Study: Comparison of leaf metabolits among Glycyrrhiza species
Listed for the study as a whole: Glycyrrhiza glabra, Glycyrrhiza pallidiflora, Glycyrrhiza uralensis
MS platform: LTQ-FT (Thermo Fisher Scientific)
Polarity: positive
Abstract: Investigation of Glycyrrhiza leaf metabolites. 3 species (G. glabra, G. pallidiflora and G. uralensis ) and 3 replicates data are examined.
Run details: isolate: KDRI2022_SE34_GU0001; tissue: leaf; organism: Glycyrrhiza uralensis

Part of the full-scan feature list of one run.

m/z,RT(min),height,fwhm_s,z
377.042,14.86,2.2e4,17,-
308.001,14.89,3.9e4,17,-
379.039,14.89,2.1e4,28,-
235.181,14.93,7.2e4,6,-
611.140,14.96,4.9e4,26,-
633.122,14.99,1.8e4,26,-
883.210,15.04,1.9e4,11,1
235.181,15.11,8.0e4,6,1
379.039,15.14,2.1e4,9,-
380.032,15.24,5.1e4,74,-
333.116,15.24,1.9e4,25,-
235.181,15.27,8.6e4,6,1
377.042,15.32,2.7e4,61,-
289.126,15.32,1.7e4,8,-
289.126,15.35,1.6e4,15,-
282.155,15.37,3.4e4,9,1
287.104,15.37,1.7e4,12,1
287.110,15.40,5.9e4,12,1
235.181,15.42,8.4e4,6,-
611.140,15.45,9.5e4,12,1
308.001,15.45,4.4e4,77,-
633.122,15.45,2.7e4,11,1
236.184,15.52,1.6e4,23,-
289.126,15.55,2.3e4,11,-
303.105,15.60,1.6e4,12,-
380.032,15.63,5.6e4,28,-
379.039,15.63,2.1e4,60,-
397.111,15.63,1.5e4,11,-
309.998,15.65,3.0e4,120,-
392.156,15.65,1.6e4,11,-
303.105,15.68,1.7e4,8,-
308.002,15.73,3.2e4,9,-
236.184,15.73,1.8e4,26,-
347.131,15.90,3.8e4,20,1
342.176,15.96,2.4e4,8,-
377.042,15.98,2.3e4,12,-
235.181,16.08,7.8e4,6,-
395.059,16.16,5.9e4,12,1
235.181,16.26,9.1e4,6,-
377.042,16.29,2.5e4,14,-
235.181,16.37,8.4e4,11,1
380.032,16.37,5.1e4,35,-
379.039,16.37,2.0e4,35,-
609.271,16.37,1.9e4,194,1
538.156,16.42,4.4e4,12,1
395.059,16.44,6.7e4,17,1
390.103,16.44,4.8e4,28,1
373.077,16.44,1.9e4,21,1
379.040,16.49,1.8e4,8,-
342.116,16.57,2.1e4,18,-
236.184,16.57,1.6e4,27,-
342.116,16.64,2.5e4,20,1
235.181,16.67,8.2e4,6,-
308.001,16.75,4.0e4,18,-
271.188,16.77,1.6e4,29,-
867.215,16.85,2.8e4,12,1
378.025,16.87,2.5e4,316,-
236.184,16.92,1.7e4,12,-
235.181,17.05,8.2e4,12,-
380.032,17.10,6.3e4,40,-
309.999,17.10,2.7e4,11,-
379.039,17.10,2.2e4,49,-
611.288,17.10,1.5e4,494,-
236.184,17.13,1.8e4,15,-
376.028,17.20,2.8e4,116,-
235.181,17.38,8.9e4,6,1
301.126,17.38,2.3e4,8,1
235.183,17.38,1.6e4,8,-
380.032,17.51,6.0e4,33,-
373.077,17.51,2.1e4,8,-
309.998,17.58,3.7e4,51,-
390.103,17.61,7.1e4,27,1
762.174,17.61,2.2e4,13,1
395.048,17.61,1.6e4,53,-
417.041,17.61,1.6e4,28,-
373.077,17.63,5.3e4,9,1
303.105,17.63,2.0e4,10,-
379.039,17.71,2.3e4,10,-
308.001,17.78,4.7e4,47,-
380.032,17.81,4.9e4,6,-
376.035,17.83,1.9e4,51,-
373.077,17.86,4.5e4,12,-
379.039,17.88,2.3e4,41,1
396.062,17.88,1.6e4,10,-
392.050,17.88,1.6e4,9,-
271.188,17.93,1.6e4,22,-
692.161,17.95,1.7e4,12,-
380.032,17.98,5.0e4,15,-
775.231,17.98,1.7e4,21,1
235.181,18.00,8.8e4,6,-
915.200,18.00,1.8e4,12,1
989.198,18.03,2.6e4,14,1
595.158,18.05,3.4e4,12,1
617.128,18.08,7.4e4,14,1
595.121,18.08,4.3e4,12,1
984.243,18.08,2.1e4,11,1
235.177,18.16,4.4e4,27,-
376.028,18.18,3.1e4,98,1
609.272,18.18,1.6e4,47,-
267.555,18.23,1.9e4,12,2
390.103,18.26,6.7e4,24,-
767.130,18.26,4.0e4,12,1
236.184,18.26,2.2e4,12,-
493.077,18.26,1.8e4,14,-
396.062,18.26,1.7e4,23,-
377.042,18.38,3.2e4,8,-
746.237,18.38,2.6e4,20,-
751.192,18.38,2.3e4,20,-
235.181,18.41,9.5e4,6,-
235.183,18.51,1.5e4,10,-
378.025,18.53,2.3e4,12,-
332.134,18.56,2.3e4,9,-
379.039,18.58,2.3e4,18,-
236.184,18.58,2.2e4,15,-
380.033,18.61,6.0e4,41,-
332.134,18.63,3.3e4,9,1
337.090,18.66,1.7e4,12,-
308.001,18.68,4.4e4,20,-
271.188,18.71,1.8e4,24,-
236.185,18.78,1.9e4,6,-
380.033,18.83,5.8e4,10,-
378.025,18.83,2.5e4,19,-
236.184,18.83,2.3e4,25,-
511.143,18.83,1.8e4,10,1
452.050,18.86,1.8e4,21,-
373.076,18.86,1.7e4,6,-
506.188,18.86,1.5e4,15,-
452.050,18.96,2.9e4,12,-
379.039,18.96,2.7e4,52,-
981.353,18.96,2.2e4,24,1
373.077,18.98,7.6e4,15,1
578.086,18.98,2.4e4,18,2
247.042,18.98,1.7e4,10,-
899.206,19.06,2.2e4,31,1
417.041,19.06,2.1e4,26,-
370.296,19.06,2.0e4,17,-
235.182,19.13,9.1e4,6,1
452.051,19.13,3.4e4,12,1
783.095,19.13,2.7e4,21,1
789.112,19.13,1.7e4,20,1
762.174,19.16,7.4e4,20,1
392.051,19.16,4.0e4,21,-
355.066,19.16,2.2e4,23,-
1139.202,19.16,2.1e4,20,-
767.149,19.16,1.6e4,12,1
469.354,19.16,1.5e4,124,-
1155.166,19.16,1.5e4,20,1
395.048,19.18,2.7e4,26,1
767.089,19.18,2.5e4,21,1
395.064,19.18,2.3e4,23,-
390.093,19.18,1.7e4,23,-
247.042,19.21,1.7e4,12,-
586.124,19.23,3.7e4,12,1
751.135,19.23,2.4e4,9,1
308.001,19.26,4.6e4,46,-
307.082,19.28,7.1e4,15,1
617.128,19.28,2.4e4,10,-
303.108,19.36,3.2e4,9,-
767.162,19.36,1.6e4,13,1
745.220,19.38,7.0e4,19,1
767.203,19.38,6.6e4,16,1
762.247,19.38,4.7e4,18,1
235.177,19.38,3.6e4,19,-
374.109,19.38,2.3e4,15,1
727.210,19.40,3.4e4,19,1
379.064,19.43,5.2e4,16,1
303.108,19.43,3.5e4,9,1
377.042,19.43,2.9e4,10,-
261.131,19.43,2.1e4,6,-
378.025,19.46,2.6e4,48,-
357.082,19.46,1.7e4,19,-
261.131,19.48,3.0e4,9,-
271.188,19.48,2.0e4,9,-
342.176,19.50,1.7e4,6,-
271.188,19.58,1.7e4,15,-
342.176,19.68,6.5e4,12,1
347.123,19.68,1.8e4,13,1
308.001,19.73,4.4e4,24,-
271.188,19.80,2.2e4,18,-
899.206,19.88,5.6e4,27,1
921.188,19.90,1.5e4,12,1
377.042,20.03,2.9e4,7,1
379.064,20.03,2.8e4,6,-
595.145,20.05,2.9e4,22,1
380.033,20.10,6.1e4,15,-
374.108,20.10,4.7e4,9,-
379.039,20.10,2.5e4,25,-
271.188,20.12,2.0e4,21,-
379.064,20.15,4.6e4,9,1
236.184,20.17,2.1e4,4,-
377.042,20.20,3.1e4,9,-
374.108,20.22,5.6e4,12,1
629.172,20.22,2.0e4,16,-
477.082,20.27,1.5e4,22,1
380.032,20.30,5.4e4,9,-
377.042,20.30,2.5e4,7,-
1123.681,20.42,5.4e4,118,1
377.042,20.42,2.9e4,6,-
309.999,20.44,2.9e4,6,-
373.075,20.47,2.0e4,7,-
377.042,20.52,2.9e4,9,-
417.041,20.52,1.9e4,23,-
395.064,20.54,2.3e4,20,-
767.129,20.57,6.3e4,19,-
373.077,20.57,6.1e4,19,1
396.062,20.57,3.1e4,14,-
392.050,20.57,2.3e4,17,2
578.085,20.57,2.0e4,16,2
391.107,20.57,1.8e4,17,-
267.555,20.57,1.6e4,20,-
271.188,20.59,2.2e4,35,-
380.033,20.61,6.8e4,20,-
378.025,20.64,2.7e4,62,-
695.181,20.64,2.5e4,10,1
981.352,20.64,1.7e4,22,-
318.155,20.66,2.0e4,10,-
690.225,20.66,1.8e4,12,-
323.110,20.66,1.6e4,7,-
376.028,20.69,3.3e4,130,-
395.048,20.69,2.9e4,22,1
595.145,20.69,2.4e4,23,1
436.085,20.69,1.6e4,20,-
768.133,20.71,2.7e4,19,-
762.174,20.73,3.5e4,19,1
390.093,20.73,2.1e4,22,1
751.134,20.73,1.9e4,13,1
783.094,20.76,1.7e4,19,-
374.109,20.78,1.6e4,16,-
379.065,20.81,2.2e4,4,1
377.042,20.83,3.2e4,17,1
249.160,20.83,1.9e4,9,-
757.220,20.86,4.1e4,10,1
246.124,20.86,2.3e4,7,-
409.187,20.86,1.9e4,7,-
561.172,20.90,6.6e4,14,1
249.160,20.90,3.9e4,9,1
236.185,20.90,1.5e4,7,-
205.094,20.93,7.2e4,11,1
409.187,20.93,5.0e4,7,1
205.096,20.93,4.9e4,11,1
205.099,20.93,2.9e4,13,-
625.177,20.93,1.8e4,16,-
386.202,20.95,4.4e4,10,1
391.158,20.95,3.9e4,10,1
246.124,20.95,3.4e4,9,-
378.025,20.95,2.7e4,13,-
377.042,20.95,2.6e4,6,-
607.266,20.97,1.5e4,20,-
235.181,21.00,9.1e4,6,1
1087.301,21.00,2.5e4,10,1
591.183,21.02,3.0e4,9,-
409.074,21.02,1.7e4,6,-
357.082,21.02,1.5e4,6,-
380.034,21.11,6.1e4,7,-
309.998,21.13,3.9e4,44,-
357.082,21.13,2.8e4,8,-
652.120,21.16,3.4e4,22,1
617.110,21.16,3.3e4,21,1
592.119,21.18,4.1e4,17,2
449.085,21.18,3.2e4,17,-
611.141,21.18,1.8e4,17,1
347.076,21.18,1.6e4,12,-
467.189,21.20,6.6e4,13,1
462.234,21.20,5.1e4,9,1
657.099,21.20,1.5e4,20,-
883.211,21.25,9.3e4,18,1
409.074,21.25,4.8e4,14,-
905.192,21.25,1.8e4,19,1
448.195,21.28,5.5e4,13,1
883.158,21.28,1.9e4,21,1
883.191,21.28,1.8e4,16,1
411.090,21.28,1.7e4,7,-
357.082,21.30,4.8e4,20,1
627.122,21.30,3.8e4,13,2
484.087,21.30,3.6e4,20,2
765.151,21.30,3.2e4,17,1
378.025,21.30,3.0e4,46,-
735.139,21.30,2.7e4,19,1
387.093,21.30,2.5e4,16,-
789.210,21.30,2.1e4,10,-
379.064,21.32,7.5e4,21,1
897.163,21.32,3.4e4,19,-
374.109,21.32,3.1e4,26,-
361.566,21.32,1.5e4,13,-
643.151,21.39,3.3e4,13,-
646.199,21.39,2.0e4,11,-
380.033,21.42,6.8e4,53,-
409.074,21.42,5.9e4,16,1
404.119,21.42,4.7e4,22,1
309.998,21.42,4.1e4,30,-
379.039,21.42,2.9e4,63,-
311.995,21.42,1.6e4,132,-
308.001,21.44,5.1e4,23,-
611.288,21.44,1.7e4,210,-
540.613,21.44,1.6e4,43,-
236.185,21.47,2.1e4,7,-
308.002,21.51,3.6e4,6,-
327.108,21.51,2.2e4,15,-
244.571,21.54,1.6e4,9,-
737.162,21.56,2.6e4,10,1
452.087,21.59,1.7e4,13,-
305.157,21.61,2.8e4,7,-
331.102,21.61,1.8e4,10,-
244.571,21.61,1.6e4,6,-
897.193,21.63,5.0e4,10,1
309.999,21.63,3.1e4,7,-
875.159,21.63,2.4e4,12,1
271.188,21.63,2.3e4,74,-
875.192,21.63,2.0e4,12,-
387.126,21.63,1.8e4,7,-
300.202,21.63,1.7e4,9,-
235.179,21.66,3.1e4,72,1
387.127,21.71,1.9e4,8,-
609.271,21.71,1.5e4,12,-
236.184,21.73,2.2e4,10,-
323.066,21.73,1.8e4,6,-
378.025,21.81,2.6e4,6,-
600.139,21.84,2.1e4,10,-
579.136,21.84,1.9e4,22,1
309.999,21.86,2.8e4,10,-
618.204,21.88,5.3e4,11,1
709.160,21.88,3.0e4,13,1
639.125,21.88,2.4e4,16,-
674.194,21.88,1.9e4,17,-
695.115,21.88,1.8e4,17,-
409.075,21.88,1.7e4,18,-
581.150,21.88,1.7e4,16,-
599.162,21.91,4.5e4,20,1
323.067,21.91,3.8e4,16,1
320.066,21.91,2.3e4,10,-
623.132,21.91,2.3e4,11,1
909.368,21.91,2.2e4,18,1
318.111,21.91,2.0e4,15,-
1174.323,21.91,1.9e4,16,1
289.576,21.91,1.8e4,20,2
901.219,21.93,6.9e4,13,1
896.264,21.93,6.0e4,13,1
323.078,21.93,2.1e4,19,-
289.569,21.93,1.6e4,13,-
609.138,21.93,1.5e4,11,-
1157.296,21.93,1.5e4,11,1
859.216,21.95,6.5e4,10,1
601.133,21.95,5.0e4,22,1
679.149,21.95,3.0e4,17,-
459.095,21.95,2.4e4,17,-
370.592,21.98,2.0e4,23,2
621.144,21.98,1.9e4,20,1
952.254,21.98,1.8e4,16,1
881.198,21.98,1.7e4,8,-
1171.275,21.98,1.6e4,32,1
957.208,22.00,1.9e4,18,1
579.171,22.00,1.8e4,22,-
374.108,22.05,4.0e4,8,-
279.170,22.05,2.5e4,10,-
429.210,22.07,1.9e4,12,-
424.255,22.07,1.9e4,7,-
765.150,22.07,1.5e4,7,-
379.064,22.11,8.1e4,10,-
613.166,22.14,1.9e4,13,1
991.235,22.17,6.8e4,15,1
595.166,22.17,5.3e4,16,1
357.082,22.17,4.5e4,15,-
986.280,22.17,4.1e4,15,1
387.126,22.17,4.0e4,11,-
376.030,22.17,3.1e4,18,1
376.055,22.17,2.8e4,11,-
504.103,22.17,2.5e4,18,2
727.173,22.17,2.1e4,10,-
635.132,22.17,2.0e4,15,-
239.045,22.17,2.0e4,15,-
382.171,22.17,2.0e4,13,-
436.056,22.20,2.0e4,26,-
682.141,22.20,1.5e4,11,-
239.045,22.24,1.9e4,17,-
380.033,22.27,7.4e4,71,1
374.099,22.27,1.9e4,13,-
249.206,22.27,1.7e4,35,-
732.130,22.27,1.5e4,8,-
374.108,22.29,9.4e4,14,-
554.093,22.29,4.4e4,11,2
378.025,22.29,3.1e4,79,-
757.121,22.29,2.0e4,24,1
730.184,22.32,7.1e4,18,1
729.116,22.32,4.7e4,11,1
735.102,22.32,3.1e4,17,1
1107.210,22.32,3.0e4,9,1
729.139,22.32,2.8e4,11,-
735.126,22.32,2.2e4,15,-
751.135,22.34,6.6e4,13,1
308.001,22.34,5.7e4,32,-
376.055,22.34,4.6e4,11,2
751.105,22.34,3.9e4,19,1
730.144,22.34,2.5e4,15,1
379.054,22.34,2.4e4,27,-
374.099,22.34,2.3e4,16,-
988.454,22.34,2.2e4,23,2
562.090,22.34,2.0e4,9,2
751.092,22.34,2.0e4,13,-
1085.228,22.34,1.9e4,6,-
1091.216,22.34,1.8e4,19,-
